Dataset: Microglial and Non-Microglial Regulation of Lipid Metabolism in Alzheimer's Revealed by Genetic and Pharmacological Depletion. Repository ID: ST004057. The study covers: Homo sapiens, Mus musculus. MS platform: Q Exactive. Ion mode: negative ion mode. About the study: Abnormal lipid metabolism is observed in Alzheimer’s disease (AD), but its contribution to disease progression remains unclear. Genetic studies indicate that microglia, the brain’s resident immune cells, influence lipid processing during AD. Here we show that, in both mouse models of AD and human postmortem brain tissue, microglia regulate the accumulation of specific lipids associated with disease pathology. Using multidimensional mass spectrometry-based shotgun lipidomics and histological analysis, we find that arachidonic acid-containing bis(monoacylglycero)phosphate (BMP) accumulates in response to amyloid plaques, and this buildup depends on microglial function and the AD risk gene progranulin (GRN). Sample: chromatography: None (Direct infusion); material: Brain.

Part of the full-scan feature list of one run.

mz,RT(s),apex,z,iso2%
762.518,98,8.7e4,-,-
805.511,98,8.5e4,-,-
776.547,98,7.2e4,-,-
863.609,98,7.2e4,-,-
500.960,98,7.1e4,-,-
577.448,98,6.3e4,-,-
720.936,98,5.7e4,-,-
863.561,98,5.3e4,-,-
822.558,98,5.0e4,-,-
934.938,98,4.9e4,-,-
533.234,98,4.6e4,-,-
642.943,98,4.6e4,-,-
921.612,98,4.5e4,-,-
819.547,98,4.4e4,-,-
567.443,98,4.3e4,-,-
609.947,98,4.2e4,-,-
888.664,98,4.1e4,-,-
509.374,98,4.0e4,-,-
822.537,98,3.8e4,-,-
830.482,98,3.5e4,-,-
689.482,98,3.5e4,-,-
838.520,98,3.1e4,-,-
546.312,98,3.0e4,-,-
744.411,98,3.0e4,-,-
775.931,98,2.9e4,-,-
852.639,98,2.8e4,-,-
832.517,98,2.7e4,-,-
741.500,98,2.7e4,-,-
895.483,98,2.6e4,-,-
772.582,98,2.4e4,-,-
845.606,98,2.4e4,-,-
754.549,98,2.3e4,-,-
770.566,98,2.3e4,-,-
910.549,98,2.2e4,-,-
844.484,98,2.1e4,-,-
873.521,98,2.0e4,-,-
876.483,98,1.9e4,-,-
832.541,98,1.8e4,-,-
796.373,98,1.7e4,-,-
760.945,98,2.2e4,-,-
709.940,98,1.9e4,-,-
811.542,98,1.5e4,-,-
746.556,99,2.3e4,-,-
810.539,99,1.6e4,-,-
752.555,100,3.0e4,-,-
845.543,100,8.8e3,-,-
551.314,103,6.7e3,-,-
558.403,104,7.6e3,-,-
766.393,106,1.3e5,1,67
681.471,106,1.3e5,1,29
920.842,106,1.2e5,-,-
854.930,106,1.1e5,-,-
760.510,106,1.1e5,1,86
816.571,106,1.0e5,1,-
682.587,106,1.0e5,1,30
628.541,106,9.7e4,1,33
544.314,106,9.6e4,-,-
754.938,106,9.4e4,-,-
820.929,106,9.1e4,-,-
657.520,106,8.5e4,1,30
882.527,106,8.0e4,-,-
793.595,106,7.7e4,1,-
654.944,106,7.5e4,-,-
756.588,106,7.4e4,-,-
786.847,106,7.4e4,-,-
886.603,106,7.3e4,-,-
754.572,106,7.2e4,1,-
530.299,106,7.2e4,-,-
968.940,106,7.0e4,-,-
892.577,106,6.6e4,1,74
920.609,106,6.6e4,1,53
823.523,106,6.4e4,1,57
970.916,106,6.2e4,-,-
627.376,106,6.1e4,1,-
852.838,106,6.0e4,-,-
902.598,106,5.8e4,1,-
934.938,106,5.8e4,-,-
863.562,106,5.5e4,1,-
849.656,106,5.3e4,-,-
720.936,106,5.2e4,-,-
679.503,106,5.1e4,1,-
554.951,106,5.1e4,-,-
846.498,106,4.9e4,1,-
820.849,106,4.9e4,-,-
870.925,106,4.7e4,-,-
992.919,106,4.7e4,-,-
500.275,106,4.2e4,-,-
775.931,106,4.2e4,1,-
609.946,106,4.1e4,-,-
642.943,106,4.1e4,-,-
737.532,106,4.1e4,-,-
527.444,106,4.0e4,-,-
592.946,106,4.0e4,-,-
960.930,106,4.0e4,-,-
850.518,106,3.9e4,-,-
943.504,106,3.9e4,-,-
878.493,106,3.8e4,-,-
872.516,106,3.7e4,1,-
910.461,106,3.7e4,-,-
819.546,106,3.6e4,-,-
804.934,106,3.6e4,-,-
509.953,106,3.6e4,-,-
509.374,106,3.6e4,-,-
909.545,106,3.5e4,1,-
976.925,106,3.4e4,-,-
603.473,106,3.4e4,-,-
528.306,106,3.4e4,-,-
556.314,106,3.3e4,-,-
942.922,106,3.3e4,-,-
878.519,106,3.2e4,-,-
858.654,106,3.2e4,-,-
760.413,106,3.1e4,-,-
892.926,106,3.1e4,-,-
876.583,106,3.1e4,-,-
524.296,106,3.0e4,-,-
884.444,106,3.0e4,-,-
659.944,106,3.0e4,-,-
588.953,106,3.0e4,-,-
655.504,106,3.0e4,-,-
918.593,106,3.0e4,-,-
806.566,106,2.9e4,-,-
792.933,106,2.9e4,-,-
876.665,106,2.9e4,-,-
526.954,106,2.8e4,-,-
542.949,106,2.8e4,-,-
898.485,106,2.8e4,-,-
685.587,106,2.7e4,-,-
850.567,106,2.6e4,-,-
572.478,106,2.6e4,-,-
904.926,106,2.6e4,-,-
890.680,106,2.5e4,-,-
769.500,106,2.5e4,-,-
546.311,106,2.5e4,-,-
952.928,106,2.4e4,-,-
946.578,106,2.4e4,-,-
581.431,106,2.4e4,-,-
656.572,106,2.3e4,-,-
772.580,106,2.2e4,-,-
751.425,106,2.1e4,-,-
900.481,106,2.1e4,-,-
632.445,106,2.0e4,-,-
736.502,106,1.3e5,1,96
784.501,106,1.2e5,1,-
736.390,106,1.2e5,1,-
808.499,106,1.1e5,1,-
780.528,106,1.1e5,1,43
763.549,106,9.6e4,1,-
752.497,106,9.4e4,1,30
777.561,106,9.3e4,-,-
629.488,106,9.2e4,1,39
758.485,106,9.2e4,1,-
764.533,106,8.6e4,-,-
631.504,106,8.4e4,1,29
866.542,106,7.6e4,1,-
500.960,106,7.4e4,-,-
800.496,106,6.6e4,1,-
880.532,106,6.6e4,1,-
832.639,106,6.5e4,1,-
814.549,106,6.4e4,1,-
858.618,106,6.0e4,1,-
830.543,106,5.8e4,1,-
842.623,106,5.4e4,1,-
737.486,106,5.3e4,-,-
876.525,106,5.2e4,-,-
537.265,106,5.0e4,-,-
821.541,106,4.7e4,-,-
559.950,106,4.6e4,-,-
804.468,106,4.6e4,1,-
876.618,106,4.6e4,1,-
820.462,106,4.4e4,-,-
813.517,106,4.3e4,-,-
886.920,106,4.1e4,-,-
740.497,106,4.1e4,-,-
709.454,106,3.9e4,-,-
926.929,106,3.9e4,-,-
881.514,106,3.8e4,-,-
692.939,106,3.6e4,-,-
781.556,106,3.6e4,-,-
823.559,106,3.6e4,-,-
533.234,106,3.5e4,-,-
688.946,106,3.2e4,-,-
902.517,106,3.1e4,-,-
865.497,106,3.1e4,-,-
876.932,106,3.1e4,-,-
912.456,106,3.1e4,-,-
558.330,106,3.0e4,-,-
910.934,106,2.9e4,-,-
850.605,106,2.9e4,-,-
917.510,106,2.7e4,-,-
770.932,106,2.7e4,-,-
936.915,106,2.7e4,-,-
620.943,106,2.7e4,-,-
734.531,106,2.6e4,-,-
868.946,106,2.6e4,-,-
836.469,106,2.6e4,-,-
577.260,106,2.5e4,-,-
872.633,106,2.3e4,-,-
876.482,106,2.3e4,-,-
893.616,106,2.1e4,-,-
626.525,106,1.9e4,-,-
